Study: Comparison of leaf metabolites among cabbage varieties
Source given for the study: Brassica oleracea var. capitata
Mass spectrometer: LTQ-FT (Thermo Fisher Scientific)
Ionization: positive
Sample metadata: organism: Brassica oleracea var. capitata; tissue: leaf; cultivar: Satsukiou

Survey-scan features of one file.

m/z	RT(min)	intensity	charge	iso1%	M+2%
851.548	45.30	1.8e4	-	-	-
599.503	45.30	1.5e4	-	-	-
215.849	45.30	1.0e4	-	-	-
810.454	45.30	1.0e4	-	-	-
223.523	45.30	8.9e3	-	-	-
1220.783	45.30	8.6e3	-	-	-
266.232	45.33	2.7e4	-	-	-
958.647	45.33	1.2e4	-	-	-
716.533	45.33	1.1e4	-	-	-
1125.602	45.33	1.1e4	-	-	-
311.994	45.33	9.7e3	-	-	-
389.111	45.33	9.6e3	-	-	-
610.272	45.33	9.1e3	-	-	-
717.571	45.36	4.2e4	-	-	-
811.402	45.36	2.2e4	-	-	-
711.462	45.36	1.1e4	-	-	-
709.496	45.40	1.6e4	-	-	-
379.044	45.40	1.1e4	-	-	-
702.470	45.40	7.8e3	-	-	-
309.997	45.43	2.7e4	-	-	-
540.929	45.43	9.3e3	-	-	-
686.456	45.43	8.0e3	-	-	-
327.271	45.46	2.2e4	-	-	-
574.491	45.46	1.8e4	-	-	-
641.271	45.46	1.4e4	-	-	-
683.465	45.46	8.8e3	-	-	-
223.524	45.46	8.4e3	-	-	-
1140.569	45.46	5.6e3	-	-	-
802.560	45.49	8.7e3	-	-	-
713.503	45.52	1.2e4	-	-	-
342.733	45.52	7.4e3	-	-	-
811.440	45.52	6.5e3	-	-	-
266.232	45.55	3.1e4	-	-	-
379.034	45.55	1.8e4	-	-	-
1495.767	45.55	1.5e4	-	-	-
726.471	45.55	1.4e4	-	-	-
756.516	45.55	1.0e4	-	-	-
711.483	45.55	9.5e3	-	-	-
721.443	45.55	9.4e3	-	-	-
673.480	45.55	9.4e3	-	-	-
710.450	45.55	7.0e3	-	-	-
833.564	45.55	6.8e3	-	-	-
1101.632	45.59	1.6e4	-	-	-
377.046	45.59	1.2e4	-	-	-
1100.714	45.59	1.1e4	-	-	-
610.210	45.59	7.2e3	-	-	-
709.512	45.59	6.5e3	-	-	-
419.315	45.62	4.6e4	-	-	-
308.000	45.62	2.6e4	-	-	-
249.206	45.62	1.3e4	-	-	-
1318.760	45.65	9.7e3	-	-	-
1125.603	45.65	9.1e3	-	-	-
1134.746	45.68	1.2e4	-	-	-
779.543	45.68	1.0e4	-	-	-
731.464	45.68	9.3e3	-	-	-
718.573	45.68	8.2e3	-	-	-
726.443	45.71	1.9e4	-	-	-
1120.657	45.71	1.1e4	-	-	-
833.500	45.71	1.1e4	-	-	-
698.483	45.71	8.6e3	-	-	-
657.266	45.71	8.6e3	-	-	-
419.304	45.71	6.8e3	-	-	-
378.018	45.74	1.3e4	-	-	-
810.454	45.74	9.4e3	-	-	-
1120.770	45.74	6.0e3	-	-	-
609.270	45.77	3.1e4	-	-	-
1021.767	45.80	1.3e4	-	-	-
379.045	45.80	1.1e4	-	-	-
253.086	45.80	9.6e3	-	-	-
595.471	45.80	8.5e3	-	-	-
235.165	45.80	7.4e3	-	-	-
249.206	45.84	1.4e4	-	-	-
266.232	45.87	2.7e4	-	-	-
1101.768	45.87	1.1e4	-	-	-
817.514	45.90	1.0e4	-	-	-
702.474	45.90	8.5e3	-	-	-
1139.727	45.90	7.7e3	-	-	-
756.539	45.90	7.6e3	-	-	-
740.486	45.90	5.7e3	-	-	-
1124.722	45.93	1.8e4	-	-	-
376.051	45.93	7.3e3	-	-	-
382.036	45.93	6.6e3	-	-	-
419.315	45.96	4.2e4	-	-	-
309.997	45.96	2.1e4	-	-	-
811.904	45.96	8.1e3	-	-	-
811.440	45.96	8.0e3	-	-	-
626.280	45.96	6.3e3	-	-	-
327.271	45.99	2.0e4	-	-	-
308.000	46.03	3.2e4	-	-	-
223.525	46.09	1.1e4	-	-	-
545.944	46.09	8.9e3	-	-	-
712.489	46.12	1.5e4	-	-	-
376.021	46.12	1.4e4	-	-	-
714.506	46.12	1.3e4	-	-	-
1021.769	46.12	1.0e4	-	-	-
611.265	46.12	6.2e3	-	-	-
658.416	46.15	1.6e4	-	-	-
699.459	46.15	1.1e4	-	-	-
727.492	46.15	8.1e3	-	-	-
1132.740	46.18	4.3e4	-	-	-
